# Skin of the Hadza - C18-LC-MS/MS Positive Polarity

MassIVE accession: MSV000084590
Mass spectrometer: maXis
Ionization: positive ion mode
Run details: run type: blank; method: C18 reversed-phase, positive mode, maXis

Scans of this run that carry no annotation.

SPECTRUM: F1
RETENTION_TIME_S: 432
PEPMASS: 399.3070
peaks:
399.307  999, 228.109  107, 213.200  92, 387.864  92, 286.834  87, 332.263  87,
295.724  78, 285.100  76, 97.103  74, 287.920  74, 388.832  73, 80.950  70,
397.294  70, 191.857  68, 316.980  68, 341.183  68, 351.335  68, 336.747  66

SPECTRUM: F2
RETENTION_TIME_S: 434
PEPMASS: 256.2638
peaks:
256.265  999, 139.983  168, 236.149  156, 232.142  153, 178.959  151, 197.106  151,
213.108  143, 130.121  130, 233.988  123, 239.145  123, 172.168  120, 219.214  113,
240.143  113, 135.004  100, 176.104  95, 238.142  90, 150.062  73, 125.166  70

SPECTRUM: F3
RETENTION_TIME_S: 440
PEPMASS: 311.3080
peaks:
311.308  999, 167.997  714, 135.048  648, 237.113  637, 229.139  604, 282.944  604,
296.143  527, 264.070  472, 266.284  461, 268.306  395, 210.069  340, 309.295  340,
288.999  274, 267.216  263, 282.890  165, 77.054  55

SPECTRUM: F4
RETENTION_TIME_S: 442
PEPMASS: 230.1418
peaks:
230.142  999, 185.098  484, 208.979  476, 139.989  468, 172.104  349, 215.114  341,
148.089  317, 113.037  309, 184.895  238, 99.983  230, 187.088  222, 212.926  95

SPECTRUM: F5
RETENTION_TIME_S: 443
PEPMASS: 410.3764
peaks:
358.330  999, 410.377  917, 207.184  811, 342.300  776, 123.116  705, 264.232  705,
175.017  694, 227.214  647, 283.292  647, 343.215  647, 391.207  647, 338.353  623,
168.178  599, 226.218  599, 297.964  588, 376.323  576, 181.162  564, 300.195  541

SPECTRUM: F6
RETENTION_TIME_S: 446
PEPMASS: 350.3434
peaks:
350.343  999, 188.128  320, 236.101  278, 239.129  278, 289.256  257, 127.112  245,
239.209  236, 103.050  223, 215.113  223, 192.139  215, 264.160  207, 306.323  202,
180.175  194, 237.205  185, 145.087  181, 266.278  177, 140.111  169, 169.133  169

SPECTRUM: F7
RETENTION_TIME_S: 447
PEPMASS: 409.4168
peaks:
409.412  999, 391.350  900, 101.075  675, 124.052  630, 350.017  612, 348.337  540,
195.127  531, 338.340  522, 221.235  504, 350.948  495, 97.113  441, 305.257  441,
351.019  441, 359.307  441, 360.329  432, 136.073  423, 331.333  423, 344.139  423

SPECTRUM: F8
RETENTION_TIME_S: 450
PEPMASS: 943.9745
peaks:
943.987  999, 329.851  400, 668.824  400, 436.706  391, 386.312  383, 555.080  375,
634.227  350, 451.778  341, 499.103  341, 233.979  316, 386.171  316, 523.053  316,
568.980  316, 613.884  316, 722.591  316, 694.884  308, 666.276  300, 268.100  291

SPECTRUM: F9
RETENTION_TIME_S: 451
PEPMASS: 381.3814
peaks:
338.332  999, 294.319  469, 207.209  402, 277.260  382, 346.723  355, 379.365  329,
90.972  322, 107.966  322, 111.114  315, 220.076  315, 164.116  302, 334.145  295,
271.271  288, 379.331  288, 363.348  275, 138.900  268, 323.270  261, 353.191  261

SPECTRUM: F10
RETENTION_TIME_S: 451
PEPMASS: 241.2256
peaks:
241.225  999, 99.113  466, 197.107  340, 85.101  333, 172.102  320, 138.816  300,
186.222  300, 179.997  293, 157.070  286, 181.196  253, 214.129  233, 198.217  153,
123.123  67, 230.073  33

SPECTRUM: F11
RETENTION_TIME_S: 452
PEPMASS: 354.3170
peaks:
331.301  999, 354.320  662, 349.384  213, 313.286  194, 147.092  175, 202.801  165,
107.966  160, 127.093  158, 97.048  155, 211.242  153, 322.118  141, 131.089  136,
306.825  136, 82.047  129, 95.013  129, 313.193  129, 338.345  129, 231.100  124

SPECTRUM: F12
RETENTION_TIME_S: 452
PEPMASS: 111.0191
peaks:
111.016  999, 89.001  955, 109.018  823, 87.999  646, 102.000  455, 108.101  235

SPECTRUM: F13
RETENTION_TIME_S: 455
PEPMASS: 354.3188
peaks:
354.321  999, 331.306  864, 99.066  365, 314.300  314, 95.088  278, 295.293  269,
141.134  230, 199.090  230, 78.003  212, 90.977  212, 111.120  209, 100.067  194,
147.090  194, 148.086  188, 313.288  188, 119.087  182, 162.913  174, 230.145  174

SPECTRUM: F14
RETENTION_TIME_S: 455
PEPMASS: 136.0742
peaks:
136.076  999, 77.777  39, 78.670  39, 93.084  39, 103.389  39, 132.404  39

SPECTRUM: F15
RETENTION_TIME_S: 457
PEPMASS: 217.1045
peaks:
217.107  999, 176.096  182, 159.814  145, 160.987  108

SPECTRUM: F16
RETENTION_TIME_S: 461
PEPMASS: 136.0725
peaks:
136.074  999, 96.069  241, 117.961  182, 109.068  100

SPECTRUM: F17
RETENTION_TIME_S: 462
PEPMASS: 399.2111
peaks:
399.213  999, 156.139  172, 137.091  124, 245.151  107, 378.265  88, 335.974  82,
212.110  76, 193.195  75, 321.316  71, 151.093  69, 252.129  69, 396.795  69,
184.888  68, 355.191  68, 299.260  65, 141.162  61, 383.401  58, 397.338  55

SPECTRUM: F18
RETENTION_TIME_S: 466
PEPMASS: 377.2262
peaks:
156.138  999, 196.165  488, 278.846  473, 97.101  458, 172.100  428, 281.258  421,
289.155  421, 291.286  398, 361.328  398, 334.237  368, 153.128  346, 141.107  338,
264.142  338, 321.230  330, 333.304  330, 225.068  308, 100.072  285, 180.080  240

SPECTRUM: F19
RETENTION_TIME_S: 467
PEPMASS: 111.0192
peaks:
88.004  999, 88.021  741, 107.008  674, 100.012  629, 89.000  584, 97.010  561,
109.016  561, 101.008  539, 87.866  528, 99.861  146, 103.000  146

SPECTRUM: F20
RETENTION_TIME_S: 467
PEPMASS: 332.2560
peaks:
332.254  999, 99.079  395, 315.116  389, 165.122  341, 290.248  305, 249.157  287,
286.248  287, 149.057  275, 330.149  275, 220.212  269, 111.079  263, 212.234  263,
220.177  257, 238.156  257, 219.181  251, 107.976  221, 330.189  185, 279.843  174

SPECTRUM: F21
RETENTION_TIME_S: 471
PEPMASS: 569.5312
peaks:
569.533  999, 183.124  294, 99.063  234, 441.092  201, 239.091  192, 552.541  189,
124.092  183, 406.001  174, 185.166  171, 182.138  168, 186.131  156, 313.767  147,
525.070  144, 313.848  129, 407.372  129, 229.921  126, 404.752  126, 511.020  126

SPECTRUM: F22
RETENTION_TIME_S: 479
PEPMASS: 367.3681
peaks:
306.204  999, 157.066  920, 296.276  888, 194.147  872, 158.966  824, 139.145  809,
353.295  809, 147.125  777, 167.142  777, 309.203  777, 351.337  777, 306.294  745,
311.360  729, 210.926  698, 365.355  698, 127.080  666, 196.200  618, 235.213  587

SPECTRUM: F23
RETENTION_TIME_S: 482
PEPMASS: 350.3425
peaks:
350.342  999, 308.335  103, 321.312  97, 304.315  89, 309.335  86, 210.185  81,
121.103  79, 141.104  77, 155.112  72, 321.337  72, 142.059  71, 149.134  71,
203.174  71, 87.101  70, 236.251  70, 209.013  68, 289.107  65, 80.945  64

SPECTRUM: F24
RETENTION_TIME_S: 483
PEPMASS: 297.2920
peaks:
257.252  999, 239.236  799, 193.199  489, 141.090  469, 168.085  427, 125.096  420,
154.061  420, 275.260  386, 96.083  372, 256.258  358, 254.292  351, 95.090  331,
281.248  331, 97.107  303, 222.231  303, 136.104  296, 195.138  296, 240.244  296

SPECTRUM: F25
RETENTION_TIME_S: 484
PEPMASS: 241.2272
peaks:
241.229  999, 198.102  633, 87.079  544, 172.099  514, 160.086  455, 201.977  445,
232.814  435, 90.975  415, 177.183  415, 196.973  336, 230.212  297, 198.217  287,
232.150  89

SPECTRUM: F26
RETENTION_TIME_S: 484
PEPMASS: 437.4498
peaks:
437.454  999, 391.915  520, 120.987  395, 435.339  389, 309.204  375, 173.068  368,
333.173  361, 395.180  347, 279.091  340, 309.148  340, 361.320  340, 239.093  333,
80.942  326, 395.240  319, 296.113  312, 347.936  312, 210.188  305, 360.318  305

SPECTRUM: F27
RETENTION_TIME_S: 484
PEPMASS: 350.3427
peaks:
350.345  999, 326.920  157, 191.170  152, 185.154  148, 148.942  141, 321.319  137,
81.021  123, 280.897  123, 306.142  123, 161.129  121, 111.118  116, 127.087  116,
111.076  114, 262.879  114, 151.141  112, 334.298  112, 233.229  107, 141.108  103

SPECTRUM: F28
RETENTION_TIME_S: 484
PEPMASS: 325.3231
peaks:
325.324  999, 233.229  185, 111.124  173, 283.201  170, 296.140  162, 252.159  156,
126.063  153, 125.131  150, 323.310  150, 97.101  141, 165.169  141, 283.138  138,
308.285  138, 281.267  132, 294.179  123, 229.217  120, 247.243  120, 282.309  120

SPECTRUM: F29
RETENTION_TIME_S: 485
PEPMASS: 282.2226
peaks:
282.220  999, 247.243  231, 151.036  223, 210.115  220, 266.284  204, 111.084  170,
233.898  159, 197.051  155, 123.082  140, 123.113  140, 241.144  140, 175.114  129,
260.191  106, 125.129  79, 199.105  19

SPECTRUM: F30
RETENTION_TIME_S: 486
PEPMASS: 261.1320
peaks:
261.132  999, 175.956  347, 175.124  284, 125.033  263, 119.966  238, 150.099  230,
147.089  209, 242.120  188, 221.129  180, 222.883  180, 218.812  176, 244.179  163,
204.072  155, 202.129  146, 259.252  146, 82.943  142, 140.924  79, 218.165  67

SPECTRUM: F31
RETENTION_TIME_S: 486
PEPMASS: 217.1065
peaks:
217.107  999, 79.074  30, 168.967  30

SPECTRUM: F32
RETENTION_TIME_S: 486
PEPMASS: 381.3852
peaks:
381.383  999, 338.345  517, 209.185  303, 336.316  273, 97.101  253, 379.340  253,
379.377  253, 95.084  239, 213.198  229, 337.325  224, 93.075  204, 296.225  199,
323.327  199, 111.078  194, 339.230  189, 338.773  184, 325.315  179, 321.314  164

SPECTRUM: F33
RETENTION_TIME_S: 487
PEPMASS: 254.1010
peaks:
254.101  999, 239.147  924, 150.142  817, 158.057  719, 172.096  698, 87.042  623,
117.964  623, 99.078  559, 139.991  559, 238.100  559, 194.084  548, 196.122  526,
194.017  483, 179.974  430, 186.113  430, 214.121  430, 235.026  430, 237.138  419

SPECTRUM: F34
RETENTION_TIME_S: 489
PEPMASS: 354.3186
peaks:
331.305  999, 354.320  832, 313.289  286, 99.065  270, 332.310  270, 147.081  199,
203.175  171, 95.017  167, 158.960  159, 352.316  155, 131.092  151, 163.050  149,
167.152  143, 295.281  143, 151.145  133, 320.277  129, 169.197  125, 113.078  123

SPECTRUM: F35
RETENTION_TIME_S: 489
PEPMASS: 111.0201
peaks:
98.008  999, 88.005  866, 100.014  826, 109.021  533, 101.009  433, 97.005  346,
98.959  240, 99.865  80, 100.951  60, 105.927  53

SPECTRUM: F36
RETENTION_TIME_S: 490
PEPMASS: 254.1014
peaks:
254.102  999, 172.095  861, 126.098  414, 87.060  408, 170.111  381, 239.155  329,
139.986  322, 170.176  302, 194.072  302, 173.103  270, 87.045  217, 115.960  79

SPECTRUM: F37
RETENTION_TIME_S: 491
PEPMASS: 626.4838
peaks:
626.487  999, 194.191  319, 323.122  319, 488.803  296, 567.208  291, 295.219  268,
195.126  264, 623.325  264, 254.100  259, 133.084  250, 244.178  245, 332.952  245,
113.132  240, 361.340  227, 623.283  227, 624.631  227, 90.061  222, 280.106  213

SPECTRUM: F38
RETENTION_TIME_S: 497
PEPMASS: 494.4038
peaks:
494.407  999, 267.146  456, 251.149  427, 449.377  362, 90.980  356, 271.005  345,
343.265  339, 242.847  333, 133.083  327, 447.445  321, 167.039  304, 245.045  304,
279.189  304, 450.440  280, 206.125  269, 300.052  263, 333.036  257, 228.239  245

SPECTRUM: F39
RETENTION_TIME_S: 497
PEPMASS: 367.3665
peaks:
367.366  999, 365.350  949, 125.138  797, 97.101  676, 323.298  616, 96.081  596,
211.173  545, 186.916  535, 365.403  525, 309.146  504, 351.331  504, 365.092  484,
139.149  474, 265.129  474, 239.205  454, 224.083  444, 199.185  434, 322.342  434

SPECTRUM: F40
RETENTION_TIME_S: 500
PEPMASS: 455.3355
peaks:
455.336  999, 240.264  289, 285.826  277, 339.350  257, 224.080  225, 352.025  217,
212.076  209, 128.913  197, 255.103  197, 439.861  197, 343.321  185, 453.420  160,
216.921  156, 300.055  156, 313.267  156, 453.200  152, 414.263  148, 418.328  144

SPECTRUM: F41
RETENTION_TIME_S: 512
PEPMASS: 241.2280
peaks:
241.229  999, 111.119  385, 215.130  285, 108.079  260, 135.047  255, 127.152  242,
218.004  229, 212.137  216, 172.096  212, 180.089  186, 198.219  156, 145.123  22,
159.159  22, 169.878  22, 173.054  22

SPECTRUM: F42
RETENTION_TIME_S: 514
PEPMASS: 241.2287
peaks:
241.230  999, 198.231  534, 112.048  377, 181.052  377, 186.230  377, 90.971  352,
189.118  339, 239.062  214, 198.044  207, 113.131  101, 97.094  31, 219.092  31

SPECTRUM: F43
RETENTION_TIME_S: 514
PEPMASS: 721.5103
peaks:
719.492  999, 333.301  814, 636.444  777, 685.437  752, 247.153  727, 452.172  727,
233.178  703, 641.404  703, 399.263  690, 676.323  678, 327.085  666, 99.081  629,
359.178  616, 443.706  616, 184.890  604, 383.143  604, 397.342  592, 496.274  592

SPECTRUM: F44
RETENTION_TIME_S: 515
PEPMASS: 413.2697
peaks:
413.273  999, 301.146  256, 377.333  159, 411.313  134, 284.818  115, 80.949  111,
234.228  111, 366.335  111, 411.468  105, 170.162  101, 207.030  101, 210.922  97,
409.362  97, 278.250  95, 358.305  95, 308.259  94, 368.351  94, 236.121  92

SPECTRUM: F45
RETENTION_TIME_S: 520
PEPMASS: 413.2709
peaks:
413.272  999, 411.367  434, 378.342  427, 107.980  421, 340.394  414, 296.030  401,
375.790  375, 301.144  361, 377.331  335, 134.103  315, 136.070  302, 215.073  302,
337.283  302, 411.315  302, 371.157  296, 365.346  283, 367.382  276, 352.304  270

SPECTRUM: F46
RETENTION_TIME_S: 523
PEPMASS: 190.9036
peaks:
132.993  999, 122.057  886, 87.044  757, 190.907  741, 90.975  725, 162.100  661,
175.973  564, 149.938  500

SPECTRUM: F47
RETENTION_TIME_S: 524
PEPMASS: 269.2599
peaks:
269.260  999, 226.145  284, 196.178  260, 157.975  251, 149.138  241, 122.072  237,
98.979  227, 197.135  227, 225.205  227, 182.064  208, 184.090  199, 226.249  185,
187.104  180, 124.095  170, 200.034  170, 181.102  166, 233.235  142, 155.055  137

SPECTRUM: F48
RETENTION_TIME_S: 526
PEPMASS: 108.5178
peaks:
81.391  999, 98.233  999

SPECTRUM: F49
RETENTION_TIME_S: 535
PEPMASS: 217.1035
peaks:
217.102  999, 158.961  254, 80.947  230, 91.001  223, 187.087  192, 175.112  188,
160.082  181, 90.974  142, 90.987  142, 147.996  142, 176.948  135, 82.941  119,
148.931  104, 132.987  96, 86.865  19

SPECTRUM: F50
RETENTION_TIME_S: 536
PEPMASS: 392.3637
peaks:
392.360  999, 275.883  420, 209.095  408, 305.038  396, 367.202  360, 376.349  341,
352.099  335, 255.172  329, 132.992  323, 350.390  323, 90.984  317, 154.124  317,
377.228  317, 349.321  311, 283.276  305, 303.297  305, 390.232  299, 226.955  292

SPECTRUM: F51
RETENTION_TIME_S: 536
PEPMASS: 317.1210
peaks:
317.119  999, 158.967  393, 83.082  295, 213.017  284, 90.975  273, 256.909  262,
242.896  251, 315.236  251, 271.181  246, 204.913  235, 293.029  229, 80.945  218,
217.026  218, 145.081  213, 178.879  213, 184.890  213, 255.280  202, 257.119  186

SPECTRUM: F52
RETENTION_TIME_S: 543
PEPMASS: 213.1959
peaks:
213.195  999, 126.062  878, 94.074  861, 170.095  775, 99.054  758, 123.068  689,
140.042  620, 158.126  603, 130.107  551, 93.068  534, 195.906  344

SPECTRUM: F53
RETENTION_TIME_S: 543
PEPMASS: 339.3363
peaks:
339.336  999, 296.336  363, 337.319  309, 213.014  255, 304.322  216, 213.165  212,
194.033  208, 268.248  201, 101.068  198, 125.132  190, 254.125  190, 135.002  187,
163.095  187, 85.098  162, 162.904  162, 199.181  162, 269.262  158, 321.202  158

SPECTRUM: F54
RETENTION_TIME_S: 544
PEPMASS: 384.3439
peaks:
338.342  999, 339.346  400, 382.372  255, 261.132  203, 216.938  175, 135.114  156,
136.121  156, 117.092  150, 308.142  150, 337.325  142, 321.313  140, 305.301  137,
303.311  134, 123.121  131, 112.121  126, 198.183  126, 336.210  120, 337.853  120

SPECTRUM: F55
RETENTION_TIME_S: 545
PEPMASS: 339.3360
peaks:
339.336  999, 179.182  189, 238.218  169, 129.104  159, 212.075  148, 241.241  148,
205.200  141, 186.111  133, 322.143  126, 337.199  126, 96.084  121, 95.085  116,
253.868  116, 306.278  113, 322.264  111, 189.011  106, 211.175  106, 107.968  103

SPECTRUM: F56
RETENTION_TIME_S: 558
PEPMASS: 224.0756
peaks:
224.075  999, 117.977  528, 163.112  406, 95.081  398, 119.976  398, 161.969  349,
183.221  349, 98.917  325, 183.156  268, 208.957  41

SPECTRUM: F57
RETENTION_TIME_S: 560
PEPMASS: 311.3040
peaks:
311.304  999, 309.289  666, 107.964  619, 175.955  500, 176.027  460, 193.172  444,
167.041  396, 90.976  380, 192.112  373, 144.125  365, 139.149  357, 309.317  357,
219.201  349, 268.138  349, 301.789  325, 212.246  309, 242.116  309, 125.137  293

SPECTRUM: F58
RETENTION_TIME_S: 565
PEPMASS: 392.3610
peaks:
392.364  999, 323.258  553, 390.316  553, 375.333  520, 138.908  495, 349.361  479,
177.963  471, 182.017  471, 158.967  462, 332.343  454, 311.204  429, 97.101  405,
226.947  405, 252.183  396, 285.270  388, 119.093  380, 224.079  371, 350.357  371

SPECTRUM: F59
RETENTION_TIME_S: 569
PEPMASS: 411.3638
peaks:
409.410  999, 216.921  492, 338.339  492, 129.107  465, 292.277  429, 393.340  424,
376.317  413, 348.324  387, 243.951  377, 152.026  361, 175.948  335, 90.978  329,
268.741  329, 350.340  314, 266.172  303, 107.970  293, 203.118  293, 356.196  277

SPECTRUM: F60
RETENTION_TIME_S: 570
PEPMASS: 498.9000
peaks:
226.953  999, 362.927  720, 297.107  540, 353.794  531, 412.181  522, 90.976  513,
478.967  495, 350.898  486, 275.134  477, 431.902  468, 407.833  441, 454.855  441,
371.164  432, 282.093  405, 335.977  405, 409.863  405, 475.405  405, 260.032  396

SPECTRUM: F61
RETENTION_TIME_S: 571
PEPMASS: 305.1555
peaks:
305.158  999, 249.195  217, 239.047  196, 263.261  190, 289.199  190, 245.145  173,
286.117  173, 107.966  146, 138.910  135, 212.232  135, 184.893  119, 303.141  119,
249.136  105, 263.887  105, 135.038  51, 166.887  17, 277.748  17

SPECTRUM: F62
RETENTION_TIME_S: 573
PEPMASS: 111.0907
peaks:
111.090  999, 101.023  254, 106.013  248

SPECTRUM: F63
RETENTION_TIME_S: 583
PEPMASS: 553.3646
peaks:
550.626  999, 553.363  751, 132.987  457, 133.086  392, 226.957  379, 507.134  372,
300.099  366, 150.064  359, 177.110  359, 217.003  346, 263.929  340, 310.836  333,
383.339  327, 90.974  320, 551.630  320, 216.918  313, 337.269  307, 551.333  307

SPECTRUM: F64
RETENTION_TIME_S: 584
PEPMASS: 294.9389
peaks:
226.952  999, 158.964  910, 90.977  669, 233.167  242, 254.116  215, 159.964  196,
178.096  177, 179.230  173, 182.195  169, 265.258  161, 142.122  146, 235.242  119,
214.934  115, 271.040  108, 180.054  96, 238.301  92, 256.069  92, 253.039  84

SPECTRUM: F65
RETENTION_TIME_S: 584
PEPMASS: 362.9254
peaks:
90.974  999, 226.952  838, 361.146  698, 158.965  691, 112.144  470, 294.945  433,
234.148  411, 161.025  382, 182.963  382, 179.174  367, 319.199  367, 227.949  360,
190.164  345, 319.914  316, 317.171  309, 361.204  309, 295.246  301, 273.257  294

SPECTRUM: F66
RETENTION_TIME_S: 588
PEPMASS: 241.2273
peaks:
241.226  999, 239.229  229, 200.106  219, 111.116  212, 158.962  192, 195.123  161,
90.972  141, 106.952  141, 196.166  138, 230.020  131, 184.880  121, 97.101  114,
212.119  108, 203.164  57, 77.033  17, 231.800  17

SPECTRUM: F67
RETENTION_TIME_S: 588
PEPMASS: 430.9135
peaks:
226.951  999, 158.965  351, 246.117  160, 429.275  160, 362.921  150, 429.378  150,
90.975  145, 147.100  145, 427.925  142, 338.344  126, 121.061  121, 128.922  119,
293.101  114, 216.921  108, 221.119  101, 267.110  101, 303.103  101, 294.945  95

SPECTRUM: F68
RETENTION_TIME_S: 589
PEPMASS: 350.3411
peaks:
350.341  999, 216.926  62, 322.319  37, 141.126  35, 109.102  33, 243.945  32,
219.974  31, 93.072  30, 121.102  28, 124.087  28, 149.129  27, 321.319  27,
95.087  26, 111.117  26, 226.219  26, 179.145  26, 304.254  26, 348.323  26

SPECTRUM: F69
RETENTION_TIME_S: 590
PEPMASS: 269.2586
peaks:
269.257  999, 135.005  224, 159.949  147, 227.159  131, 225.027  126, 227.251  124,
211.000  93, 203.047  88, 212.128  80, 253.207  72, 115.115  13, 226.249  13

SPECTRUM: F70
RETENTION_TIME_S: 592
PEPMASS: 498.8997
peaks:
226.951  999, 158.962  416, 497.229  242, 227.992  220, 304.004  206, 176.066  203,
496.308  203, 295.000  197, 361.949  190, 280.153  187, 340.259  187, 227.961  183,
90.976  167, 197.075  167, 294.937  160, 371.160  160, 362.931  151, 287.175  147

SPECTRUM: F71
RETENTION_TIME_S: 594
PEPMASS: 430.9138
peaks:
226.951  999, 90.974  322, 294.936  285, 158.964  188, 363.069  165, 362.928  151,
254.144  133, 286.135  128, 169.140  118, 429.201  110, 254.100  108, 416.325  108,
428.390  102, 175.118  98, 143.115  96, 296.042  96, 99.865  94, 246.058  92

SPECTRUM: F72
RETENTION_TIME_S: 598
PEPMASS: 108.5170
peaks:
98.012  999, 86.005  338, 89.008  313, 79.946  279, 89.063  260, 104.079  83,
97.007  73
